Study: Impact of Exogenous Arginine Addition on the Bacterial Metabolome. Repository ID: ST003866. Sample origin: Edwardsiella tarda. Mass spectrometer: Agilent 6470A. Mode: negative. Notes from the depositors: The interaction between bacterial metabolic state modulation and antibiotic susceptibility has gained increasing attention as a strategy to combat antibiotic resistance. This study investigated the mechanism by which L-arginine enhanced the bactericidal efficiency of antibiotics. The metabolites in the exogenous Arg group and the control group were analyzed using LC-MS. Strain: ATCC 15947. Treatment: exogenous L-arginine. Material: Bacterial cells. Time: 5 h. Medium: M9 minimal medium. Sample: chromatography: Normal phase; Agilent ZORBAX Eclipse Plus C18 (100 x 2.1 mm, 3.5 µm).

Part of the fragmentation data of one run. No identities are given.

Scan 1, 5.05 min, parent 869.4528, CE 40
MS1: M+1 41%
| m/z | rel. int. |
|---|---|
| 112.1117 | 26 |
| 127.0497 | 33 |
| 153.0662 | 28 |
| 224.8105 | 30 |
| 224.8326 | 36 |
| 342.1968 | 27 |
| 436.7216 | 30 |
| 437.7837 | 34 |
| 492.1675 | 29 |
| 825.4299 | 100 |

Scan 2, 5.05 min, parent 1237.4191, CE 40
| m/z | rel. int. |
|---|---|
| 100.0392 | 100 |
| 109.0285 | 52 |
| 112.0389 | 44 |
| 113.0232 | 49 |
| 115.0025 | 69 |
| 127.0389 | 96 |
| 154.0505 | 73 |
| 214.0724 | 79 |
| 280.0425 | 60 |
| 698.0223 | 54 |

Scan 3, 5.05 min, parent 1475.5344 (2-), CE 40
| m/z | rel. int. |
|---|---|
| 214.0716 | 23 |
| 216.0504 | 8 |
| 300.0721 | 6 |
| 523.1679 | 23 |
| 1213.4489 | 16 |
| 1213.9476 | 16 |
| 1214.4263 | 7 |
| 1466.0612 | 6 |
| 1475.5403 | 100 |
| 2427.8538 | 7 |

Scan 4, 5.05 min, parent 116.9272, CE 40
| m/z | rel. int. |
|---|---|
| 73.0283 | 2 |
| 99.9246 | 18 |
| 100.9247 | 2 |
| 116.9277 | 100 |

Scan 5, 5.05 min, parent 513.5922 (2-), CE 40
| m/z | rel. int. |
|---|---|
| 78.9580 | 49 |
| 111.0190 | 52 |
| 134.0462 | 100 |
| 211.0003 | 17 |
| 217.0833 | 34 |
| 261.0742 | 24 |
| 303.4406 | 30 |
| 513.5956 | 23 |
| 585.1322 | 14 |
| 695.6907 | 19 |

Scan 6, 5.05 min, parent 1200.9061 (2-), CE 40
| m/z | rel. int. |
|---|---|
| 264.9926 | 37 |
| 301.6782 | 36 |
| 303.4205 | 42 |
| 303.4572 | 100 |
| 335.5705 | 47 |
| 647.7122 | 37 |
| 695.8942 | 66 |
| 902.9850 | 48 |

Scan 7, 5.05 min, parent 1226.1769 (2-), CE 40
| m/z | rel. int. |
|---|---|
| 214.0714 | 100 |
| 215.0748 | 24 |
| 216.0509 | 23 |
| 280.0436 | 63 |
| 688.2198 | 28 |
| 1132.3923 | 37 |
| 1132.8898 | 29 |
| 1216.9319 | 34 |
| 1217.4293 | 25 |
| 1227.9111 | 53 |

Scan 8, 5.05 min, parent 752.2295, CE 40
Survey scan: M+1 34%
| m/z | rel. int. |
|---|---|
| 78.9577 | 36 |
| 128.0341 | 83 |
| 168.0266 | 100 |
| 289.9096 | 29 |
| 297.0700 | 37 |
| 337.0289 | 24 |
| 423.1265 | 26 |
| 695.8496 | 51 |
| 745.5536 | 28 |
| 752.2294 | 49 |

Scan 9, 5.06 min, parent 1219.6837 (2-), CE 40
| m/z | rel. int. |
|---|---|
| 214.0714 | 76 |
| 217.9663 | 79 |
| 1213.4457 | 98 |
| 1213.9436 | 96 |
| 1214.4307 | 66 |
| 1214.9364 | 32 |
| 1224.4347 | 76 |
| 1224.9253 | 100 |
| 1225.4198 | 55 |
| 1225.9221 | 32 |

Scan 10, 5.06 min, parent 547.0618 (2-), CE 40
| m/z | rel. int. |
|---|---|
| 78.9578 | 100 |
| 80.0806 | 9 |
| 169.3697 | 10 |
| 303.4305 | 11 |
| 303.4648 | 20 |
| 370.2397 | 10 |
| 547.0630 | 42 |
| 695.8048 | 18 |
| 1008.2277 | 11 |

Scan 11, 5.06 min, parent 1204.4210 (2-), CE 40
| m/z | rel. int. |
|---|---|
| 214.0706 | 14 |
| 224.8256 | 3 |
| 280.0437 | 6 |
| 300.0724 | 4 |
| 688.2125 | 4 |
| 1110.3882 | 3 |
| 1194.9213 | 4 |
| 1195.4352 | 4 |
| 1204.4207 | 100 |
| 1214.4375 | 4 |

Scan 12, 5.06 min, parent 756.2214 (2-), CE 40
| m/z | rel. int. |
|---|---|
| 113.0231 | 17 |
| 217.5688 | 41 |
| 217.5956 | 100 |
| 221.0653 | 17 |
| 303.4478 | 15 |
| 383.1192 | 30 |
| 565.1719 | 26 |
| 596.1891 | 20 |
| 646.1979 | 70 |
| 646.7055 | 19 |
